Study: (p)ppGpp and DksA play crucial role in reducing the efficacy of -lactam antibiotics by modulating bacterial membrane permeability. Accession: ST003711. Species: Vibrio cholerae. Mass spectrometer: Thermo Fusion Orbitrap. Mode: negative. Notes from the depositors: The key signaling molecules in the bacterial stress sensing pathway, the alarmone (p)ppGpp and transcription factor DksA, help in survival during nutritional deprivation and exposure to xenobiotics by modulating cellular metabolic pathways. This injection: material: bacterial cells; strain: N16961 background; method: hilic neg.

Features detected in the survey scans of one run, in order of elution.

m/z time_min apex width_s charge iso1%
201.0255 17.59 4.7e4 588 - -
306.8535 17.59 5.5e3 159 - -
116.9723 17.62 4.7e4 19 - -
127.0011 17.62 3.3e4 42 - -
72.9929 17.62 1.9e4 231 - -
640.7202 17.62 4.6e3 37 - -
129.0555 17.65 4.5e4 16 - -
98.0246 17.65 4.0e4 74 - -
386.8649 17.65 1.0e4 336 - -
88.0038 17.65 8.0e3 419 - -
145.0869 17.68 1.3e4 726 - -
213.1496 17.68 6.8e3 118 - -
199.0976 17.68 5.0e3 90 - -
220.1469 17.71 3.3e4 194 - -
203.0230 17.71 8.9e3 99 - -
158.0821 17.79 5.1e3 177 - -
134.9436 17.85 3.6e4 14 - -
330.8981 17.85 5.2e3 217 - -
176.9810 17.88 5.3e3 169 - -
105.0192 17.91 3.0e4 122 - -
290.9358 17.91 5.1e3 90 - -
211.1340 17.91 4.8e3 19 - -
133.9496 17.91 4.8e3 39 - -
134.0471 17.94 3.8e4 28 - -
194.9556 17.97 5.7e3 90 - -
115.0399 18.00 4.2e4 16 - -
202.9874 18.00 1.4e4 403 - -
254.8907 18.00 4.7e3 90 - -
100.0038 18.03 1.2e4 318 - -
492.8556 18.03 5.0e3 102 - -
150.9479 18.03 4.6e3 76 - -
322.8015 18.03 4.6e3 42 - -
83.0249 18.06 2.9e4 23 - -
85.0042 18.06 1.1e4 95 - -
164.0352 18.06 4.9e3 101 - -
99.0086 18.09 1.0e4 145 - -
171.0774 18.09 4.7e3 19 - -
98.9667 18.12 4.8e4 21 - -
299.0025 18.15 6.4e3 122 - -
156.0665 18.15 5.5e3 345 - -
